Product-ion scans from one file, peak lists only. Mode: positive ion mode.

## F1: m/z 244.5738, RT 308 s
(56.9654 3) / (79.0215 11) / (84.9599 37) / (102.9703 5) / (134.9784 2) / (162.9731 20) / (166.9952 3) / (172.0644 3) / (180.9837 75) / (181.0692 22) / (184.9769 4) / (185.0050 7) / (187.0414 2) / (189.0538 4) / (190.0750 4) / (193.0597 7) / (196.0476 2) / (198.9944 12) / (202.0657 42) / (204.0000 3) / (211.0709 100) / (223.0804 3)

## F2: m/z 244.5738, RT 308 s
(79.0213 3) / (84.9599 44) / (102.9700 7) / (162.9732 27) / (166.9951 3) / (180.9838 100) / (181.0692 3) / (184.9769 4) / (185.0050 8) / (189.0537 3) / (198.9944 20) / (202.0654 8) / (203.9998 5) / (211.0709 15)

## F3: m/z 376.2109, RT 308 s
(269.1529 54) / (271.0963 4) / (313.1429 100) / (376.2113 27)

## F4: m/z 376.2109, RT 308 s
(171.0804 7) / (269.1529 60) / (271.0953 6) / (313.1426 100) / (376.2114 26)

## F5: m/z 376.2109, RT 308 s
(171.0799 7) / (269.1526 54) / (271.0951 4) / (313.1049 3) / (313.1426 100) / (376.2108 23)

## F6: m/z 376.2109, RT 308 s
(92.0258 18) / (269.1534 46) / (313.1425 100) / (376.2117 22)

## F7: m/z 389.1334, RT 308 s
(263.0674 3) / (313.1427 100) / (314.1458 21) / (315.1486 3) / (331.1532 6) / (348.1797 11) / (349.1830 2) / (353.1351 17) / (354.1384 4) / (376.2109 6) / (389.1334 3)

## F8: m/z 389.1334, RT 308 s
(79.0216 23) / (163.0385 3) / (269.1531 7) / (273.1020 6) / (282.1081 15) / (288.1262 23) / (290.1210 4) / (297.1317 100) / (306.1368 9) / (309.1404 3) / (313.1420 3) / (319.1264 10) / (325.1102 2) / (341.1221 11) / (343.1212 12) / (350.1269 17) / (361.1303 5)

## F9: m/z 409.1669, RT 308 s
(263.0674 3) / (313.1427 100) / (314.1458 21) / (315.1486 3) / (331.1532 6) / (348.1797 11) / (349.1830 2) / (353.1351 17) / (354.1384 4) / (376.2109 6) / (389.1335 3) / (409.1669 20)

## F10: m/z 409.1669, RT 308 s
(79.0216 3) / (92.0273 2) / (171.0801 10) / (199.0748 4) / (267.1366 3) / (269.1530 82) / (271.0956 8) / (313.1427 100)

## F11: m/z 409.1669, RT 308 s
(79.0215 3) / (171.0803 9) / (199.0749 5) / (267.1376 4) / (269.1529 89) / (271.0955 10) / (313.1427 100)

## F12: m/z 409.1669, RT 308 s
(79.0215 5) / (92.0279 4) / (171.0801 7) / (199.0747 5) / (267.1373 3) / (269.1530 75) / (269.1823 3) / (271.0954 9) / (313.1427 100) / (313.1806 2)

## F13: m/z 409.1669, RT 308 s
(79.0218 6) / (92.0290 7) / (171.0812 8) / (269.1541 81) / (271.0978 10) / (313.1440 100)

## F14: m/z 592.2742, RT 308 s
(265.0867 37) / (271.0956 26) / (313.1046 50) / (592.2745 100)

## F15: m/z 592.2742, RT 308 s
(98.0601 12) / (116.0704 9) / (230.1009 17) / (248.1124 100) / (592.2742 23)

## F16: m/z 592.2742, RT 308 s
(92.0271 37) / (248.1124 100)

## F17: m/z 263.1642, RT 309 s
(263.1642 100)

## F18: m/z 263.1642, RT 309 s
(62.0191 66) / (152.9514 81) / (154.9669 37) / (170.9618 36) / (198.9561 100) / (221.9488 33)

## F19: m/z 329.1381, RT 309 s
(329.1383 100)

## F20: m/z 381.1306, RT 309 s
(381.1313 100)

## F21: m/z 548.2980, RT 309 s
(263.1642 42) / (277.0652 47) / (381.1306 53) / (548.2980 100)

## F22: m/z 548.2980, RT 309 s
(92.0296 54) / (104.1072 100) / (184.0739 73)

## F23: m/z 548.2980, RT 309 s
(104.1071 92) / (184.0735 100)

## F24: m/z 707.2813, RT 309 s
(177.0542 100) / (707.2787 95)

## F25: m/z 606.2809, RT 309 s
(606.2809 100)

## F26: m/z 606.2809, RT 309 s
(567.2692 100)

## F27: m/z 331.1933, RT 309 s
(223.0730 5) / (224.0808 14) / (253.1796 48) / (254.1829 7) / (295.2264 9) / (296.2217 71) / (297.2254 13) / (298.2376 100) / (299.2408 22) / (326.2685 8) / (331.1933 40)

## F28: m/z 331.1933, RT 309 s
(79.0216 100) / (161.1323 10) / (316.0563 16)

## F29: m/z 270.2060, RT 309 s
(270.2060 100)

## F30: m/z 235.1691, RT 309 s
(193.9536 100)
